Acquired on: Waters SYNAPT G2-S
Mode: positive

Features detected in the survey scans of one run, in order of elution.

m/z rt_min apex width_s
672.4326 9.00 9.0e4 14
694.4452 9.00 7.4e4 18
577.3724 9.00 6.6e4 14
599.3856 9.00 6.5e4 18
790.0061 9.00 2.5e4 14
534.3333 9.00 2.4e4 26
597.3736 9.00 2.3e4 23
612.0490 9.00 1.5e4 13
681.4190 9.00 1.2e4 26
661.0813 9.00 1.1e4 26
675.7554 9.00 7.6e3 21
679.4281 9.00 7.0e3 48
797.9950 9.00 6.8e3 26
598.3775 9.00 5.9e3 18
650.4188 9.07 9.0e4 26
745.4784 9.07 4.7e4 13
767.4921 9.07 4.4e4 18
582.6979 9.07 2.1e4 21
631.3948 9.07 1.6e4 44
840.5391 9.07 1.5e4 16
556.3627 9.07 1.2e4 16
646.0713 9.07 1.1e4 23
695.1037 9.07 5.4e3 25
681.9241 9.07 3.9e3 25
723.4653 9.15 4.9e4 16
818.5241 9.15 1.7e4 13
616.7202 9.15 1.4e4 21
636.8932 9.15 9.1e3 34
827.5176 9.15 7.4e3 55
680.0929 9.15 7.1e3 35
662.4107 9.15 5.3e3 56
683.4329 9.21 1.1e5 21
771.4846 9.21 1.0e5 18
728.4620 9.21 6.1e4 21
701.4531 9.21 5.5e4 18
584.3804 9.21 3.1e4 13
774.5002 9.21 3.0e4 13
815.5107 9.21 2.9e4 39
796.5115 9.21 2.6e4 18
602.3796 9.21 1.6e4 18
587.3697 9.21 1.5e4 18
772.0190 9.21 1.3e4 21
614.3811 9.21 1.1e4 21
651.0751 9.21 1.0e4 21
649.4208 9.21 7.7e3 30
593.3652 9.21 6.5e3 25
686.4296 9.21 4.8e3 43
551.3544 9.28 1.9e5 16
596.3838 9.28 4.9e4 16
657.4262 9.28 4.8e4 21
640.4082 9.28 3.2e4 13
752.4815 9.28 3.2e4 47
687.9258 9.28 9.8e3 47
636.0662 9.28 8.7e3 21
730.4715 9.36 2.8e4 26
716.4438 9.36 1.6e4 43
803.5180 9.36 1.6e4 16
825.5315 9.36 1.2e4 21
806.5655 9.36 1.0e4 43
706.4802 9.36 9.9e3 21
670.0878 9.36 9.1e3 47
668.4335 9.36 7.3e3 39
618.3856 9.36 7.0e3 30
849.5303 9.36 6.8e3 16
694.7700 9.36 5.3e3 39
708.4569 9.42 3.4e4 18
686.4448 9.42 3.0e4 25
782.0039 9.42 1.4e4 34
710.4380 9.42 1.3e4 52
697.4466 9.42 1.2e4 39
694.9325 9.42 1.1e4 18
645.3976 9.42 1.1e4 34
626.3941 9.42 1.0e4 18
788.4882 9.42 8.6e3 30
625.3837 9.42 8.1e3 39
191.1280 9.42 6.7e3 74
147.1021 9.42 6.2e3 74
664.4288 9.51 2.1e4 21
814.5206 9.51 1.5e4 43
757.4735 9.51 1.3e4 39
813.5109 9.51 1.3e4 82
675.4218 9.51 1.3e4 90
793.5029 9.51 1.2e4 69
809.5221 9.51 1.2e4 77
133.0864 9.51 1.1e4 99
644.3982 9.51 8.3e3 55
736.4812 9.51 7.7e3 21
177.1123 9.51 6.1e3 81
737.4705 9.57 2.2e4 55
683.4231 9.57 2.1e4 30
746.4671 9.57 2.0e4 48
785.4930 9.57 2.0e4 44
717.4512 9.57 1.9e4 56
745.4629 9.57 1.9e4 18
729.4587 9.57 1.9e4 48
682.4281 9.57 1.8e4 56
703.4420 9.57 1.8e4 60
705.4462 9.57 1.8e4 56
715.4649 9.57 1.8e4 21
706.4434 9.57 1.7e4 55
720.4526 9.57 1.6e4 48
721.4498 9.57 1.6e4 51
727.4478 9.57 1.6e4 27
755.4835 9.57 1.5e4 39
689.4315 9.57 1.5e4 56
660.4143 9.57 1.5e4 65
650.4087 9.57 1.5e4 48
832.5263 9.57 1.4e4 53
669.4175 9.57 1.4e4 57
805.5072 9.57 1.4e4 43
656.4126 9.57 1.3e4 55
738.9604 9.57 1.3e4 53
670.4212 9.57 1.3e4 34
666.4112 9.57 1.3e4 64
806.5079 9.57 1.3e4 35
692.4288 9.57 1.3e4 55
659.4118 9.57 1.3e4 98
817.5110 9.57 1.3e4 46
716.9473 9.57 1.2e4 56
808.5040 9.57 1.2e4 74
802.5000 9.57 1.2e4 34
658.4102 9.57 1.2e4 56
770.4846 9.57 1.2e4 69
661.4111 9.57 1.1e4 44
676.4224 9.57 1.1e4 55
754.4644 9.57 1.1e4 60
672.4169 9.57 1.1e4 30
622.3836 9.57 1.0e4 30
641.4039 9.57 9.9e3 34
738.1320 9.57 9.9e3 65
752.9740 9.57 9.7e3 65
767.9816 9.57 9.5e3 56
789.0088 9.57 9.5e3 38
663.4088 9.57 9.4e3 39
722.9606 9.57 8.7e3 81
751.9810 9.57 8.6e3 69
678.9324 9.57 8.3e3 39
680.6182 9.57 7.4e3 34
785.8890 9.57 6.6e3 30
711.4486 9.65 2.3e4 55
788.5035 9.65 2.3e4 34
768.4800 9.65 2.0e4 48
750.4695 9.65 1.9e4 51
762.4729 9.65 1.8e4 51
797.4982 9.65 1.8e4 56
674.4218 9.65 1.7e4 55
698.4356 9.65 1.7e4 53
759.4764 9.65 1.7e4 25
758.4780 9.65 1.7e4 35
687.4321 9.65 1.7e4 43
811.5128 9.65 1.6e4 60
713.4525 9.65 1.6e4 56
800.5037 9.65 1.6e4 43
679.4295 9.65 1.6e4 51
686.4267 9.65 1.6e4 26
673.4238 9.65 1.6e4 55
825.5259 9.65 1.6e4 51
699.4407 9.65 1.5e4 60
801.5089 9.65 1.5e4 30
795.5130 9.65 1.5e4 46
810.5199 9.65 1.5e4 56
734.4610 9.65 1.5e4 56
732.4556 9.65 1.5e4 34
841.5260 9.65 1.4e4 30
776.4846 9.65 1.4e4 30
667.4209 9.65 1.3e4 48
657.4121 9.65 1.3e4 60
645.4052 9.65 1.3e4 48
812.5016 9.65 1.2e4 21
845.5348 9.65 1.2e4 48
758.2859 9.65 1.2e4 47
681.4367 9.65 1.1e4 56
730.9593 9.65 1.1e4 51
750.6645 9.65 1.1e4 35
654.4094 9.65 1.1e4 38
723.7889 9.65 1.1e4 26
834.5261 9.65 1.1e4 69
653.4079 9.65 1.1e4 112
701.9432 9.65 1.0e4 55
836.5336 9.65 9.7e3 47
648.4016 9.65 9.6e3 39
813.5215 9.65 9.4e3 81
719.4673 9.65 9.3e3 51
748.1395 9.65 9.3e3 39
838.5237 9.65 9.2e3 39
669.4289 9.65 9.1e3 86
709.7752 9.65 9.0e3 43
700.9475 9.65 8.6e3 76
723.9549 9.65 8.5e3 48
646.3976 9.65 8.3e3 30
671.4137 9.65 8.1e3 55
690.9320 9.65 8.0e3 44
796.3058 9.65 7.9e3 42
700.0994 9.65 7.9e3 34
774.4755 9.65 7.8e3 25
778.1484 9.65 7.7e3 34
694.1059 9.65 7.6e3 56
733.7945 9.65 7.5e3 30
767.0880 9.65 7.4e3 34
684.7641 9.65 7.3e3 38
